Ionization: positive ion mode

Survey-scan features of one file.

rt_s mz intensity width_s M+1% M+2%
644 117.953 1.4e1 10 - -
644 165.993 1.3e1 5 - -
644 141.956 5.2e1 2 - -
644 100.011 1.6e1 9 - -
646 128.949 3.5e1 3 - -
646 115.968 2.8e1 6 - -
646 172.975 1.4e1 3 - -
647 519.316 3.0e1 4 - -
647 113.017 2.1e1 6 - -
648 139.986 4.1e1 5 - -
648 142.991 1.5e1 5 - -
648 159.969 1.3e1 10 - -
649 115.969 2.9e1 3 - -
649 142.965 1.2e1 4 - -
649 141.961 6.3e1 25 - -
649 113.014 1.5e1 5 - -
650 186.961 5.6e1 14 - -
651 111.983 2.2e1 5 - -
651 169.975 1.5e1 8 - -
651 476.272 4.5e1 8 - -
652 101.069 1.5e1 4 - -
652 519.326 3.4e1 7 - -
653 115.964 2.6e1 10 - -
654 128.951 4.4e1 8 - -
655 113.964 6.4e1 65 - -
655 139.986 4.6e1 7 - -
656 277.215 5.8e1 16 - -
656 241.885 2.7e1 5 - -
657 112.515 1.7e1 14 - -
658 184.987 3.8e1 3 - -
659 101.071 1.6e1 6 - -
659 140.997 2.1e1 3 - -
660 333.244 3.5e1 2 - -
660 184.979 2.8e1 3 - -
661 139.989 4.5e1 12 - -
662 141.955 6.8e1 4 13 -
662 113.015 2.2e1 10 - -
663 186.956 5.6e1 2 - -
663 115.967 2.1e1 4 9 -
665 111.983 2.7e1 7 - -
665 113.013 2.3e1 17 - -
665 112.962 2.1e1 2 - -
665 154.988 2.1e1 6 - -
665 159.962 1.3e1 6 - -
666 140.993 2.3e1 6 - -
667 158.000 1.3e1 2 - -
667 542.320 1.1e1 3 - -
667 143.960 3.6e1 29 - -
668 186.960 5.5e1 19 - -
668 277.211 5.1e1 4 - -
669 165.987 1.4e1 7 - -
669 156.965 1.0e1 5 - -
669 140.997 2.0e1 7 - -
670 258.888 1.6e1 4 - -
670 145.955 1.5e1 5 - -
670 101.071 1.4e1 9 - -
670 542.329 1.2e1 4 - -
671 184.987 2.7e1 9 15 -
673 334.248 2.2e1 6 - -
673 241.885 2.1e1 3 - -
674 115.966 3.1e1 27 - -
674 112.955 1.5e1 5 - -
675 353.267 2.4e1 7 - -
676 165.982 1.2e1 6 - -
676 141.961 6.4e1 6 - -
676 158.000 1.1e1 8 - -
677 579.272 2.6e1 7 - -
678 169.980 1.4e1 5 - -
678 117.957 1.4e1 5 - -
678 100.010 1.5e1 14 - -
679 111.980 1.9e1 2 - -
679 112.960 1.5e1 5 - -
679 113.016 1.8e1 7 - -
681 141.957 5.7e1 8 - -
681 159.965 1.4e1 5 - -
681 130.966 4.0e1 9 - -
682 527.232 4.2e1 8 - -
682 487.239 5.6e1 5 - -
682 469.230 3.5e1 9 - -
683 156.986 1.3e1 2 - -
683 113.967 5.1e1 4 - -
683 334.242 2.2e1 4 - -
683 529.245 1.4e1 5 - -
683 117.955 1.3e1 7 - -
684 241.885 2.1e1 6 - -
684 487.244 6.5e1 27 - -
684 112.961 1.5e1 5 - -
685 165.987 1.2e1 9 - -
685 143.959 3.4e1 7 - -
685 145.954 1.7e1 5 - -
685 480.296 1.4e1 7 - -
685 619.250 1.3e1 5 - -
686 542.320 3.3e1 5 - -
686 452.246 2.0e1 6 - -
686 140.996 2.4e1 10 - -
686 488.251 2.2e1 5 - -
687 538.292 2.9e1 5 - -
688 128.952 4.8e1 32 - -
688 182.971 2.8e1 5 - -
688 354.276 2.1e1 5 - -
688 137.963 1.2e1 4 - -
688 637.193 1.2e1 7 - -
688 579.287 3.5e1 7 - -
689 111.980 1.5e1 2 - -
689 479.300 4.5e1 8 - -
689 130.966 2.9e1 14 - -
690 113.016 1.9e1 4 - -
691 532.353 1.9e1 7 - -
692 142.989 1.0e1 4 - -
692 139.989 4.7e1 18 - -
692 337.275 2.3e1 5 - -
693 579.283 4.4e1 5 - -
693 101.072 1.6e1 6 - -
694 452.238 1.9e1 9 - -
694 159.971 1.5e1 4 - -
694 489.246 1.1e1 10 - -
694 568.231 1.1e1 4 - -
695 182.966 2.7e1 5 - -
696 111.981 1.6e1 6 - -
696 100.012 1.4e1 12 - -
696 142.984 1.4e1 4 - -
696 112.959 1.3e1 7 - -
696 288.627 1.1e1 5 - -
697 113.965 5.7e1 18 12 -
697 184.986 4.4e1 7 - -
697 186.953 2.6e1 3 - -
697 159.966 1.2e1 2 - -
698 156.992 1.2e1 6 - -
698 241.883 2.0e1 5 - -
698 144.981 1.1e1 3 - -
698 153.973 1.1e1 3 - -
699 140.993 2.8e1 9 - -
700 619.251 1.8e1 5 - -
700 112.518 2.2e1 28 - -
701 157.999 1.1e1 6 - -
701 111.520 3.9e1 47 - -
701 354.274 2.1e1 4 - -
701 169.978 1.3e1 4 - -
702 335.263 4.2e1 4 - -
702 542.327 2.0e1 4 - -
702 145.947 1.7e1 4 - -
703 139.986 5.2e1 5 - -
703 337.274 1.9e1 5 - -
704 469.227 3.4e1 2 - -
704 154.961 1.4e1 4 - -
704 141.959 6.2e1 8 - -
705 537.305 5.9e1 5 - -
705 186.963 5.2e1 5 - -
705 489.266 1.3e1 4 - -
705 353.266 6.4e1 11 - -
706 507.259 1.3e1 5 - -
706 128.951 3.3e1 14 - -
706 261.212 1.4e1 4 - -
706 159.962 1.1e1 5 - -
706 153.980 1.0e1 4 - -
707 139.989 5.3e1 9 - -
707 279.232 2.6e1 3 - -
707 165.986 1.9e1 6 - -
708 112.515 2.5e1 8 - -
708 100.009 1.4e1 9 - -
708 117.956 1.6e1 5 - -
709 154.979 3.2e1 4 - -
709 156.985 1.4e1 4 - -
709 635.198 1.0e1 5 - -
710 143.962 3.9e1 10 - -
711 101.069 1.6e1 6 - -
712 125.967 1.4e1 4 - -
712 489.244 1.5e1 3 - -
712 572.431 1.0e1 3 - -
713 484.378 2.7e1 5 - -
713 533.357 1.3e1 5 - -
713 101.511 1.1e1 3 - -
713 140.996 3.4e1 36 - -
714 415.309 1.8e1 3 - -
714 279.226 1.3e1 3 - -
714 366.311 1.0e1 4 - -
714 143.958 3.9e1 11 - -
714 159.965 1.2e1 3 - -
715 128.953 3.5e1 5 - -
715 112.514 2.2e1 5 - -
715 154.962 1.8e1 6 - -
715 110.017 5.0e1 39 - -
715 223.989 2.0e1 7 - -
716 137.961 1.0e1 2 - -
716 157.999 1.3e1 4 - -
717 335.275 6.2e1 4 - -
717 115.964 3.0e1 11 - -
717 117.961 1.5e1 5 - -
717 523.281 1.3e1 3 - -
717 165.984 2.5e1 13 - -
718 440.348 3.2e1 4 - -
718 423.324 1.9e1 5 - -
719 379.298 3.1e1 4 - -
719 130.967 2.5e1 10 - -
719 113.964 5.8e1 15 - -
719 454.300 3.9e1 5 - -
719 489.331 3.4e1 5 - -
719 358.259 2.2e1 6 - -
719 446.316 1.8e1 4 - -
719 533.369 1.3e1 7 - -
720 101.072 1.7e1 9 - -
721 184.983 4.3e1 6 - -
721 380.323 1.5e1 8 - -
722 497.333 3.1e1 4 - -
722 143.962 4.5e1 8 - -
722 112.517 2.7e1 24 - -
722 446.321 1.4e1 4 - -
723 327.245 2.6e1 7 - -
723 115.966 3.7e1 6 - -
723 366.331 1.8e1 4 - -
725 128.956 2.7e1 3 - -
725 459.333 2.0e1 10 - -
725 138.967 1.1e1 3 - -
726 149.949 1.4e1 5 - -
727 130.964 2.0e1 6 - -
727 111.979 1.8e1 11 - -
727 142.990 1.3e1 5 - -
727 114.077 1.0e1 5 - -
727 572.420 1.2e1 4 - -
728 371.276 3.8e1 8 - -
728 498.372 2.0e1 4 - -
728 522.343 2.7e1 3 - -
728 402.295 2.1e1 3 - -
728 269.213 1.9e1 3 - -
728 358.263 1.8e1 5 - -
728 172.977 1.1e1 4 - -
729 139.984 5.0e1 5 - -
729 396.327 3.0e1 5 - -
729 243.883 1.8e1 5 - -
729 182.964 4.2e1 12 - -
729 154.963 2.5e1 6 - -
729 241.883 2.5e1 9 - -
729 113.018 2.3e1 3 - -
729 117.961 1.5e1 5 - -
729 518.315 1.2e1 6 - -
730 128.951 3.2e1 7 - -
731 143.958 5.0e1 13 - -
731 440.353 3.4e1 6 - -
731 335.275 6.2e1 7 - -
731 313.235 5.9e1 19 24 -
731 484.382 2.8e1 5 - -
731 130.967 2.5e1 7 - -
731 223.988 2.3e1 7 - -
731 156.986 2.0e1 4 - -
731 291.253 1.8e1 6 - -
731 101.507 1.3e1 23 - -
732 141.959 7.1e1 13 - -
732 313.229 6.8e1 4 - -
732 522.349 3.0e1 7 - -
732 112.961 1.5e1 5 - -
732 102.031 1.1e1 4 - -
732 445.308 5.8e1 7 - -
732 396.332 3.7e1 4 - -
732 101.072 1.5e1 6 - -
732 352.308 1.0e1 6 - -
733 336.285 2.3e1 4 - -
733 410.347 2.1e1 3 - -
733 379.301 3.4e1 9 - -
734 327.251 3.5e1 7 - -
734 283.216 1.2e1 4 - -
734 113.964 4.9e1 21 - -
734 182.967 3.8e1 3 - -
735 459.321 1.1e1 4 - -
735 415.308 3.0e1 4 - -
736 454.288 2.6e1 7 - -
737 137.965 1.3e1 4 - -
737 140.999 3.5e1 5 - -
737 111.979 1.2e1 6 - -
738 145.949 2.7e1 6 - -
738 101.069 1.7e1 8 - -
739 130.965 2.2e1 11 - -
739 110.017 4.4e1 39 - -
739 113.013 2.5e1 17 - -
739 159.965 1.1e1 5 - -
740 149.953 1.1e1 6 - -
740 184.986 4.9e1 19 - -
740 145.961 1.9e1 4 - -
741 245.878 1.8e1 3 - -
741 282.913 1.1e1 4 - -
742 182.964 4.5e1 8 - -
742 165.984 2.1e1 6 - -
742 149.025 1.0e1 3 - -
743 223.986 2.7e1 9 - -
743 156.984 1.2e1 4 - -
744 522.349 5.6e1 5 - -
744 371.275 2.0e1 2 - -
745 111.518 4.3e1 8 - -
746 114.015 1.0e1 7 - -
746 158.962 6.1e1 27 - -
746 112.518 2.2e1 9 - -
747 140.955 2.0e1 4 - -
747 117.958 1.9e1 7 - -
747 143.960 5.1e1 24 - -
747 243.884 2.0e1 5 - -
748 100.011 1.9e1 21 - -
748 128.950 3.5e1 14 - -
748 140.997 3.4e1 7 - -
749 579.296 1.6e1 2 - -
750 223.990 2.9e1 4 - -
751 156.991 1.4e1 5 - -
751 111.520 4.7e1 11 - -
751 113.014 2.3e1 11 - -
751 130.967 1.8e1 6 - -
752 108.967 1.0e1 6 - -
752 301.137 2.7e1 10 - -
753 165.981 3.0e1 6 - -
753 117.962 1.3e1 7 - -
753 142.992 1.3e1 5 - -
753 140.994 3.3e1 2 - -
753 111.981 1.5e1 4 - -
753 258.895 1.2e1 5 - -
754 112.515 2.3e1 5 - -
754 115.964 4.1e1 30 - -
754 154.966 3.8e1 12 - -
754 140.953 2.0e1 10 - -
754 284.910 1.2e1 9 - -
755 101.506 1.2e1 11 - -
755 102.033 1.0e1 5 - -
756 178.986 1.6e1 5 - -
757 243.882 2.4e1 7 - -
757 112.518 2.1e1 4 - -
758 142.986 2.1e1 6 - -
758 113.016 3.1e1 4 - -
758 165.985 2.6e1 7 - -
760 149.024 2.1e1 11 - -
760 125.969 1.4e1 7 - -
761 110.018 4.3e1 74 - -
761 223.987 3.9e1 12 - -
762 258.894 1.4e1 3 - -
762 113.965 3.8e1 3 - -
763 473.338 2.9e1 6 - -
763 137.967 1.6e1 9 - -
763 451.355 1.0e1 5 - -
763 245.883 1.3e1 3 - -
763 101.010 1.1e1 4 - -
764 301.149 3.2e1 4 - -
764 424.362 1.5e1 7 - -
765 143.961 5.6e1 6 - -
765 430.323 1.8e1 3 - -
765 112.959 1.0e1 4 - -
765 101.070 2.7e1 25 - -
766 115.963 2.9e1 4 - -
766 113.017 2.3e1 7 - -
766 130.966 2.0e1 12 - -
766 165.987 2.7e1 5 - -
766 128.952 2.4e1 10 - -
766 243.880 2.3e1 3 - -
767 115.966 3.6e1 4 - -
767 223.991 3.1e1 5 - -
768 113.013 3.6e1 6 - -
768 108.963 1.6e1 7 - -
769 385.296 3.7e1 4 - -
769 143.959 5.4e1 11 - -
769 140.992 4.1e1 6 - -
770 429.319 4.7e1 14 - -
770 473.344 2.6e1 3 - -
770 165.982 2.1e1 4 - -
770 124.957 1.1e1 5 - -
771 138.966 1.9e1 4 - -
773 184.984 6.6e1 28 - -
773 337.280 2.8e1 3 - -
773 130.962 1.1e1 3 - -
774 128.948 2.0e1 5 - -
774 363.309 1.6e1 6 - -
775 141.955 5.4e1 6 - -
776 138.974 1.7e1 5 - -
776 113.964 5.4e1 34 - -
776 182.961 5.3e1 6 - -
776 141.981 3.6e1 7 - -
777 184.983 6.2e1 8 - -
777 341.273 2.2e1 3 - -
778 138.969 1.8e1 3 - -
779 223.987 3.6e1 9 - -
779 128.952 2.0e1 7 - -
779 385.295 3.6e1 12 - -
779 125.969 1.5e1 10 - -
779 101.007 1.1e1 18 - -
780 186.972 4.4e1 8 - -
780 340.347 1.1e1 9 - -
780 142.987 1.8e1 4 - -
781 509.287 1.2e1 3 - -
781 531.266 1.3e1 7 - -
782 295.893 1.0e1 3 - -
782 154.972 3.1e1 9 - -
783 341.264 3.0e1 9 - -
784 140.997 4.1e1 16 - -
784 158.965 4.6e1 4 - -
784 113.017 2.8e1 4 - -
785 243.887 3.3e1 5 - -
785 145.951 3.0e1 10 - -
785 101.507 1.3e1 10 - -
785 142.985 3.1e1 6 - -
785 195.996 1.4e1 9 - -
786 184.986 6.3e1 4 - -
786 141.956 4.2e1 5 - -
786 108.963 1.0e1 4 - -
787 145.956 2.7e1 4 - -
787 531.397 2.2e1 3 - -
787 245.879 1.8e1 7 - -
787 156.988 1.2e1 3 - -
